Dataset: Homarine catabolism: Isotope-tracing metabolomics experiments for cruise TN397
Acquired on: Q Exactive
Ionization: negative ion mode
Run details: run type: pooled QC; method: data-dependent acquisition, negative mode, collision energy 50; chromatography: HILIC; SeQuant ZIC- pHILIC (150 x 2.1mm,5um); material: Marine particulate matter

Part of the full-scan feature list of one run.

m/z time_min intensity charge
122.0348 14.02 1.4e5 -
61.0173 14.02 2.8e5 -
76.9901 14.03 2.6e5 -
132.0557 14.04 3.9e5 -
99.0188 14.04 1.4e5 -
81.0446 14.04 2.5e5 -
105.0447 14.04 2.3e5 -
86.0235 14.04 2.2e5 -
132.0557 14.06 4.4e5 -
68.0129 14.06 3.0e5 -
76.9902 14.06 2.8e5 -
82.0286 14.06 2.6e5 -
124.0506 14.06 1.7e5 -
99.0188 14.06 1.5e5 -
108.0192 14.06 1.1e5 -
76.9868 14.06 8.6e4 -
61.0166 14.06 4.9e5 -
123.0553 14.06 1.8e5 -
115.0754 14.06 1.7e5 -
61.0173 14.07 3.9e5 -
93.0334 14.07 1.3e5 -
105.0447 14.08 2.4e5 -
122.0349 14.08 1.7e5 -
68.0129 14.08 2.6e5 -
80.9640 14.10 3.0e5 -
76.9901 14.13 2.6e5 -
61.0167 14.15 2.3e5 -
82.0286 14.17 2.8e5 -
122.0349 14.18 1.7e5 -
95.9790 14.18 1.5e5 -
86.0235 14.19 2.4e5 -
99.0188 14.19 1.4e5 -
190.9743 14.19 1.1e5 -
132.0557 14.20 5.3e5 -
82.0399 14.20 3.5e5 1
105.0447 14.20 2.5e5 -
130.0400 14.20 1.9e5 -
122.0349 14.20 1.9e5 -
118.0400 14.20 1.5e5 -
97.0396 14.20 1.4e5 -
61.1148 14.21 1.3e5 -
80.9640 14.22 2.8e5 -
61.0167 14.22 3.6e5 -
140.9646 14.22 7.3e4 -
98.0236 14.23 1.5e5 -
132.9833 14.23 3.7e5 -
123.0553 14.23 2.0e5 -
148.9610 14.23 1.9e5 -
92.0242 14.23 4.3e5 -
105.0447 14.23 2.6e5 -
122.0349 14.23 2.2e5 -
99.0188 14.23 1.7e5 -
74.0235 14.23 1.6e5 -
89.0133 14.24 7.7e4 -
87.0440 14.27 1.9e5 -
86.0235 14.27 2.4e5 -
82.0286 14.27 3.4e5 1
81.0446 14.27 2.9e5 -
123.0553 14.29 2.3e5 -
93.0082 14.29 1.5e5 -
133.0397 14.29 7.4e4 -
81.0446 14.30 2.8e5 -
92.0494 14.30 8.9e4 -
92.0242 14.30 4.5e5 -
105.0447 14.31 2.6e5 -
122.0348 14.31 2.0e5 -
61.0167 14.32 4.3e5 -
80.9640 14.33 3.3e5 -
61.0173 14.33 2.2e5 -
132.9833 14.33 3.5e5 -
134.9809 14.33 1.1e5 1
132.0557 14.34 4.4e5 -
105.0447 14.34 2.5e5 -
206.9521 14.34 7.3e4 -
133.9842 14.35 1.1e5 -
76.9901 14.35 2.8e5 -
95.0239 14.36 2.1e5 -
122.0349 14.36 1.9e5 -
114.0186 14.36 8.6e4 -
124.0506 14.36 1.9e5 -
107.0239 14.36 1.7e5 -
94.0286 14.36 7.1e4 -
99.0188 14.38 1.6e5 -
61.0166 14.38 2.5e5 -
80.9640 14.38 3.0e5 -
96.9589 14.38 2.5e5 -
75.9934 14.40 2.5e5 -
115.0389 14.40 7.2e4 -
76.9901 14.42 2.6e5 -
96.0556 14.43 1.0e5 -
61.0166 14.43 4.0e5 -
148.0507 14.43 2.7e5 -
120.0556 14.47 3.6e5 -
110.0348 14.48 2.5e5 -
125.0346 14.48 9.3e4 -
134.0713 14.48 8.1e4 -
111.0189 14.48 1.1e5 -
118.9409 14.49 2.7e5 -
138.9368 14.50 2.2e5 -
135.9441 14.51 8.0e4 -
121.0285 14.51 1.3e5 -
112.9981 14.51 1.1e5 -
154.9053 14.51 9.6e4 -
130.0400 14.52 3.5e5 -
122.0349 14.52 3.4e5 -
107.0240 14.52 3.3e5 -
133.0509 14.52 3.1e5 -
134.0350 14.52 2.9e5 -
118.0400 14.52 2.9e5 -
97.0396 14.52 2.2e5 -
157.0511 14.52 2.2e5 -
69.0082 14.52 1.7e5 -
175.0618 14.52 1.7e5 -
173.0825 14.52 8.9e4 -
121.0508 14.53 3.1e5 -
95.0240 14.53 3.0e5 -
90.0087 14.53 2.7e5 -
147.0667 14.53 2.0e5 -
99.0188 14.53 1.9e5 -
144.0558 14.53 1.5e5 -
96.7116 14.54 3.9e5 -
87.0076 14.54 2.1e5 -
93.0083 14.55 2.7e5 -
171.0670 14.55 2.3e5 -
84.0080 14.55 4.3e5 -
93.0334 14.55 2.1e5 -
98.9030 14.56 4.0e5 -
157.0150 14.56 3.7e5 -
195.0689 14.56 3.6e5 -
87.0440 14.56 2.4e5 -
91.0209 14.57 1.8e5 -
390.8626 14.57 4.7e5 -
174.9368 14.57 4.7e5 -
99.0069 14.57 2.3e5 -
226.0541 14.57 2.2e5 -
195.9312 14.58 3.4e5 -
111.0553 14.58 3.3e5 -
124.9540 14.58 5.2e5 -
75.0076 14.58 3.6e5 -
81.9519 14.58 3.2e5 -
428.8092 14.58 1.8e5 -
118.0400 14.58 4.4e5 -
100.9591 14.59 4.8e5 -
99.0187 14.59 3.0e5 -
217.8974 14.59 2.3e5 -
194.2266 14.59 2.3e5 -
407.8891 14.59 2.3e5 -
195.6312 14.60 1.9e5 -
198.9271 14.60 3.0e5 -
315.8650 14.61 4.9e5 -
95.0241 14.61 3.5e5 -
90.0087 14.61 3.2e5 -
505.8567 14.62 3.8e5 -
91.0210 14.62 1.7e5 -
107.0434 14.62 3.6e5 -
620.8503 14.62 2.5e5 -
163.0619 14.62 2.0e5 -
66.0085 14.63 4.3e5 -
435.9205 14.63 3.6e5 -
148.0507 14.63 3.4e5 -
95.9511 14.63 5.1e5 -
198.9186 14.63 3.6e5 -
76.0028 14.63 3.2e5 -
130.0401 14.63 2.8e5 -
65.9973 14.63 2.3e5 -
294.8908 14.65 2.8e5 -
61.0365 14.65 2.3e5 -
198.9270 14.65 1.8e5 -
97.0484 14.66 4.5e5 -
115.0753 14.66 2.9e5 -
158.0075 14.66 2.9e5 -
90.0087 14.66 3.4e5 -
163.0617 14.67 2.7e5 -
93.0334 14.67 2.5e5 -
171.0669 14.67 2.4e5 -
157.0512 14.67 1.7e5 -
184.0068 14.67 2.3e5 -
97.4195 14.68 1.6e5 -
195.0683 14.68 3.8e5 -
98.9028 14.68 3.3e5 -
99.0061 14.68 2.6e5 -
76.9688 14.68 2.0e5 -
198.9271 14.69 1.5e5 -
194.9781 14.69 1.3e5 -
195.0723 14.69 4.1e5 -
232.8743 14.69 4.1e5 -
61.1150 14.70 5.4e5 -
98.0234 14.70 1.8e5 -
80.9157 14.71 1.5e5 -
88.0029 14.72 3.3e5 -
89.0233 14.72 2.1e5 -
74.0235 14.73 3.9e5 -
86.0236 14.74 5.1e5 -
97.0291 14.74 1.8e5 -
105.0447 14.74 5.4e5 -
107.0240 14.74 3.7e5 -
65.9973 14.74 3.2e5 -
108.0192 14.74 3.0e5 -
87.0076 14.74 2.6e5 -
69.0082 14.74 2.3e5 -
123.0553 14.75 3.7e5 -
122.0349 14.75 3.2e5 -
121.0397 14.75 2.2e5 -
414.8282 14.75 1.8e5 -
146.0714 14.75 1.1e5 -
217.8973 14.75 1.7e5 -
249.9701 14.75 1.4e5 -
101.0596 14.76 1.8e5 -
97.9650 14.76 1.8e5 -
138.9367 14.76 2.7e5 -
218.8935 14.76 2.4e5 -
147.0667 14.76 2.0e5 -
72.9919 14.76 9.6e4 -
67.0289 14.76 2.3e5 -
111.0189 14.76 2.0e5 -
111.0553 14.77 4.0e5 -
78.9177 14.77 1.3e5 -
93.0083 14.78 4.0e5 -
95.0240 14.78 3.6e5 -
124.0506 14.78 3.2e5 -
87.0440 14.78 2.5e5 -
195.0689 14.78 2.3e5 -
82.0286 14.78 5.0e5 -
136.0507 14.78 4.8e5 -
159.0668 14.78 3.5e5 -
163.0618 14.78 2.8e5 -
113.0346 14.78 2.0e5 -
91.0210 14.78 1.9e5 -
99.0060 14.78 1.3e5 -
139.0503 14.78 1.0e5 -
122.0349 14.78 4.2e5 -
130.0401 14.78 3.8e5 -
133.0510 14.78 3.5e5 -
118.0400 14.78 3.3e5 -
157.0512 14.78 3.1e5 -
150.0665 14.78 3.0e5 -
171.0670 14.78 2.8e5 -
138.0663 14.78 2.0e5 -
172.0620 14.78 1.9e5 -
149.0460 14.78 1.8e5 -
76.0028 14.78 1.7e5 -
89.0134 14.78 1.7e5 -
186.0779 14.78 1.5e5 -
143.1068 14.79 1.2e5 -
80.9640 14.79 5.0e5 -
125.0346 14.79 1.7e5 -
115.0390 14.79 1.2e5 -
96.8701 14.80 5.1e5 -
90.0087 14.80 3.6e5 -
110.0348 14.80 3.5e5 -
61.0359 14.80 2.7e5 -
96.0558 14.80 1.2e5 -
194.9771 14.80 8.3e4 -
95.9792 14.81 1.5e5 -
138.9369 14.82 2.8e5 -
161.0461 14.82 1.2e5 -
195.0719 14.83 1.6e5 -
61.0025 14.83 2.3e5 -
117.0182 14.83 1.5e5 -
134.0714 14.83 1.3e5 -
97.4195 14.84 1.0e5 -
72.9919 14.84 9.3e4 -
198.9186 14.84 8.5e4 -
72.0079 14.84 7.8e4 -
98.9028 14.85 1.7e5 -
99.0064 14.85 1.1e5 -
107.0372 14.85 1.0e5 -
249.9701 14.86 1.0e5 -
88.0393 14.86 9.5e4 -
152.9168 14.87 5.3e5 -
198.0781 14.87 1.1e5 -
63.9994 14.88 7.9e4 -
157.1226 14.88 1.2e5 -
173.0462 14.88 8.1e4 -
213.0728 14.88 7.9e4 -
96.9416 14.89 4.8e5 -
61.0012 14.89 3.8e5 -
108.0385 14.89 1.0e5 -
84.0272 14.89 1.0e5 -
94.0035 14.89 9.7e4 -
157.0115 14.90 7.7e4 -
96.9770 14.90 3.8e5 -
137.9398 14.90 3.3e5 -
121.0509 14.90 2.8e5 -
154.9648 14.90 1.3e5 -
187.0619 14.90 9.1e4 -
129.0911 14.90 7.8e4 -
194.7861 14.92 1.0e5 -
61.9981 14.93 1.1e5 -
118.9410 14.93 2.9e5 -
97.0396 14.94 2.7e5 -
189.0777 14.94 1.4e5 -
139.0504 14.94 1.0e5 -
152.0457 14.94 9.6e4 -
164.0459 14.94 9.2e4 -
161.0827 14.94 9.0e4 -
123.0189 14.94 8.6e4 -
133.0591 14.94 7.3e4 -
116.0342 14.94 7.2e4 -
255.2330 14.95 1.1e5 -
76.9868 14.96 5.5e5 -
96.9094 15.00 3.2e5 -
97.0099 15.00 3.0e5 -
76.9868 15.02 2.7e5 -
76.9902 15.02 2.1e5 -
190.0729 15.02 7.3e4 -
82.0286 15.02 4.9e5 -
61.0014 15.03 1.0e5 -
191.0191 15.04 1.9e5 -
184.9756 15.06 8.6e4 -
81.0446 15.06 5.4e5 -
82.0286 15.06 5.3e5 -
120.0192 15.06 8.0e4 -
61.0175 15.09 2.7e5 -
98.0348 15.09 7.3e4 -
82.0286 15.10 4.6e5 -
99.0188 15.10 2.1e5 -
61.0171 15.11 5.1e5 -
80.9640 15.11 4.0e5 -
121.0509 15.11 2.7e5 1
162.0665 15.11 1.7e5 -
116.0244 15.11 1.4e5 -
173.0826 15.11 9.1e4 -
61.0165 15.11 4.3e5 -
122.0349 15.11 3.6e5 -
61.1150 15.12 1.1e5 -
92.9588 15.13 7.3e4 -
82.0286 15.14 4.0e5 -
61.0165 15.16 1.5e5 -
122.0349 15.16 2.6e5 -
82.0286 15.18 4.5e5 -
61.0172 15.21 3.0e5 -
80.9640 15.22 4.1e5 -
98.0236 15.22 2.2e5 -
81.0446 15.23 5.3e5 -
98.9547 15.23 4.5e5 -
122.0349 15.23 3.3e5 -
166.0536 15.23 9.7e4 -
82.0286 15.23 4.9e5 -
96.0079 15.23 8.9e4 -
90.0086 15.24 3.0e5 -
80.9640 15.24 3.8e5 -
61.0173 15.26 2.6e5 -
82.0286 15.27 4.6e5 -
99.0188 15.27 2.2e5 -
98.9548 15.28 4.5e5 -
61.0012 15.28 1.2e5 -
135.0554 15.28 9.4e4 -
80.9640 15.28 4.0e5 -
128.9670 15.28 1.8e5 1
61.1149 15.29 1.2e5 -
82.0286 15.30 4.3e5 -
80.9640 15.30 3.9e5 -
96.9763 15.30 8.8e4 -
81.0446 15.34 5.0e5 -
86.0236 15.34 3.9e5 -
95.0239 15.34 3.4e5 -
99.0188 15.34 2.3e5 -
94.0035 15.34 8.0e4 -
80.9640 15.34 3.7e5 -
140.0456 15.34 7.2e4 -
82.0286 15.34 4.8e5 -
80.9640 15.36 3.9e5 -
82.0286 15.37 5.3e5 -
61.0022 15.37 9.0e4 -
98.9547 15.38 3.5e5 -
110.0430 15.39 1.1e5 -
92.0324 15.39 7.4e4 -
136.0507 15.40 4.5e5 -
120.0556 15.40 4.4e5 -
148.0508 15.40 3.8e5 -
122.0349 15.40 3.7e5 -
90.0086 15.40 3.3e5 -
118.0400 15.40 3.0e5 -
146.0351 15.40 1.1e5 -
96.9763 15.40 8.7e4 -
119.0604 15.40 7.5e4 -
177.0776 15.40 1.3e5 -
144.0558 15.40 1.1e5 -
82.0286 15.41 5.2e5 -
81.0446 15.41 5.1e5 -
132.9833 15.41 2.5e5 -
84.0191 15.41 1.1e5 -
98.9547 15.41 3.0e5 -
89.0232 15.41 1.0e5 -
84.0079 15.41 1.0e5 -
61.1149 15.41 1.5e5 -
92.0494 15.43 9.1e4 -
82.0286 15.45 4.7e5 1
82.0286 15.46 4.8e5 -
172.0621 15.46 1.0e5 -
76.9902 15.46 2.9e5 -
87.0076 15.46 1.5e5 -
80.9640 15.47 4.1e5 -
122.0349 15.48 3.4e5 -
61.0166 15.49 5.3e5 -
122.0349 15.49 3.0e5 -
61.0174 15.50 2.5e5 -
81.0446 15.51 4.8e5 1
122.0349 15.51 3.4e5 -
